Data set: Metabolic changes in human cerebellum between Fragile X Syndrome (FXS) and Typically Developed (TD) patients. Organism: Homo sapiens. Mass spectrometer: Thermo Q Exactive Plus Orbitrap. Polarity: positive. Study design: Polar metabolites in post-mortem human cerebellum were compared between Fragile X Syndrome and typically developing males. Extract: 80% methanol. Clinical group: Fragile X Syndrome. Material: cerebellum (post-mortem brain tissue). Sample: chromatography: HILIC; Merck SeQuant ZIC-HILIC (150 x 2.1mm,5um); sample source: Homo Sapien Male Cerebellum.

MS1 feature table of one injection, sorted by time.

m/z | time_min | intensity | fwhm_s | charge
153.139 | 3.35 | 2.2e4 | 42 | -
658.237 | 3.37 | 2.3e4 | 9 | -
353.207 | 3.40 | 3.9e4 | 89 | -
292.103 | 3.40 | 3.6e4 | 42 | -
249.054 | 3.40 | 3.4e4 | 7 | -
111.044 | 3.40 | 3.2e4 | 108 | -
919.992 | 3.40 | 3.1e4 | 10 | -
206.083 | 3.40 | 2.2e4 | 25 | -
200.013 | 3.40 | 2.1e4 | 6 | -
400.378 | 3.40 | 2.0e4 | 18 | -
232.027 | 3.42 | 1.7e5 | 10 | -
205.064 | 3.42 | 1.5e5 | 22 | -
277.085 | 3.42 | 1.3e5 | 10 | -
150.058 | 3.42 | 1.1e5 | 23 | -
158.173 | 3.42 | 5.0e4 | 32 | -
274.176 | 3.42 | 4.0e4 | 32 | -
345.213 | 3.42 | 3.9e4 | 45 | -
161.092 | 3.42 | 2.7e4 | 16 | -
171.142 | 3.42 | 2.4e4 | 83 | -
129.066 | 3.42 | 2.2e4 | 23 | -
218.096 | 3.45 | 6.6e4 | 15 | -
188.092 | 3.45 | 4.6e4 | 26 | -
88.073 | 3.45 | 4.0e4 | 72 | -
136.062 | 3.45 | 3.8e4 | 13 | -
268.137 | 3.45 | 3.2e4 | 38 | -
228.123 | 3.45 | 3.1e4 | 54 | -
245.090 | 3.45 | 2.9e4 | 25 | -
370.233 | 3.45 | 2.9e4 | 70 | -
282.120 | 3.45 | 2.7e4 | 15 | -
126.103 | 3.45 | 2.7e4 | 57 | -
122.077 | 3.45 | 2.5e4 | 32 | -
147.065 | 3.45 | 2.4e4 | 9 | -
414.226 | 3.45 | 2.1e4 | 10 | -
198.185 | 3.45 | 2.0e4 | 10 | -
120.081 | 3.47 | 1.6e5 | 32 | -
124.087 | 3.47 | 6.4e4 | 31 | -
98.072 | 3.47 | 4.5e4 | 129 | -
82.066 | 3.47 | 2.7e4 | 10 | -
240.142 | 3.47 | 2.5e4 | 18 | -
148.043 | 3.49 | 2.1e5 | 18 | -
299.081 | 3.49 | 7.3e4 | 15 | -
132.048 | 3.49 | 3.6e4 | 13 | -
344.138 | 3.49 | 3.1e4 | 12 | -
141.983 | 3.49 | 2.7e4 | 7 | -
200.165 | 3.49 | 2.1e4 | 9 | -
163.042 | 3.52 | 7.0e4 | 12 | -
336.311 | 3.52 | 3.5e4 | 88 | -
304.187 | 3.52 | 2.7e4 | 31 | -
236.073 | 3.52 | 2.3e4 | 12 | -
330.202 | 3.54 | 4.6e4 | 57 | -
796.540 | 3.54 | 3.0e4 | 38 | -
684.201 | 3.54 | 2.2e4 | 12 | -
159.157 | 3.54 | 2.0e4 | 16 | -
136.076 | 3.54 | 2.0e4 | 16 | -
164.136 | 3.54 | 1.8e4 | 9 | -
263.139 | 3.57 | 2.4e5 | 40 | 1
202.065 | 3.57 | 8.9e4 | 12 | -
182.009 | 3.57 | 2.7e4 | 51 | -
308.280 | 3.57 | 2.4e4 | 10 | -
193.095 | 3.57 | 2.3e4 | 15 | -
182.190 | 3.57 | 2.0e4 | 22 | -
225.121 | 3.59 | 5.5e4 | 37 | -
242.175 | 3.59 | 2.9e4 | 25 | -
363.223 | 3.59 | 2.9e4 | 42 | -
151.087 | 3.59 | 2.6e4 | 28 | -
200.128 | 3.59 | 2.2e4 | 42 | -
140.082 | 3.59 | 2.1e4 | 15 | -
533.386 | 3.59 | 2.0e4 | 21 | -
156.987 | 3.59 | 1.8e4 | 26 | -
252.048 | 3.62 | 3.8e4 | 56 | -
171.100 | 3.62 | 3.7e4 | 76 | -
221.074 | 3.62 | 3.5e4 | 85 | -
753.517 | 3.62 | 3.0e4 | 26 | -
134.063 | 3.62 | 2.5e4 | 10 | -
91.095 | 3.62 | 2.5e4 | 34 | -
230.175 | 3.62 | 2.2e4 | 20 | -
147.076 | 3.62 | 2.1e4 | 16 | -
180.138 | 3.62 | 1.7e4 | 10 | -
295.148 | 3.64 | 5.3e4 | 37 | -
226.082 | 3.64 | 3.9e4 | 12 | -
318.166 | 3.64 | 2.1e4 | 13 | -
281.149 | 3.66 | 2.2e5 | 35 | -
212.104 | 3.66 | 8.5e4 | 38 | -
134.081 | 3.66 | 4.1e4 | 60 | -
366.212 | 3.66 | 3.1e4 | 37 | -
223.119 | 3.66 | 2.6e4 | 7 | -
214.180 | 3.66 | 2.5e4 | 34 | -
304.175 | 3.69 | 3.2e4 | 58 | -
113.112 | 3.69 | 3.0e4 | 19 | -
186.197 | 3.69 | 2.2e4 | 31 | -
121.040 | 3.71 | 8.3e4 | 15 | -
255.131 | 3.71 | 4.8e4 | 44 | -
320.127 | 3.71 | 3.7e4 | 35 | -
297.058 | 3.71 | 3.0e4 | 57 | -
328.295 | 3.71 | 2.7e4 | 16 | -
137.025 | 3.71 | 2.6e4 | 13 | -
302.196 | 3.74 | 2.5e4 | 9 | -
107.967 | 3.74 | 2.0e4 | 6 | -
139.087 | 3.74 | 2.0e4 | 12 | -
282.153 | 3.76 | 3.3e4 | 38 | -
